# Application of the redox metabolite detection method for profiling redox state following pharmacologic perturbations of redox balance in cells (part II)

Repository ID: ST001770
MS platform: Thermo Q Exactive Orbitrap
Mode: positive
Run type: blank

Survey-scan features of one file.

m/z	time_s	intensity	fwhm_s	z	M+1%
274.910	1165	9.5e4	20	-	-
378.905	1165	9.1e4	26	-	-
284.920	1165	8.3e4	33	-	-
438.858	1165	6.2e4	24	-	-
362.897	1165	6.1e4	70	-	-
346.907	1165	5.5e4	26	-	-
193.095	1167	1.8e5	42	-	-
300.922	1167	1.7e5	250	-	-
162.953	1167	1.3e5	33	-	-
372.886	1167	9.4e4	24	-	-
324.880	1167	8.7e4	37	-	-
226.904	1167	7.8e4	22	-	-
202.922	1169	7.5e4	37	-	-
135.102	1174	5.7e5	28	-	-
140.068	1174	5.6e4	64	-	-
98.984	1206	1.0e5	11	-	-
135.102	1215	5.7e5	35	-	-
120.024	1217	4.8e5	39	-	-
98.984	1230	9.6e4	15	-	-
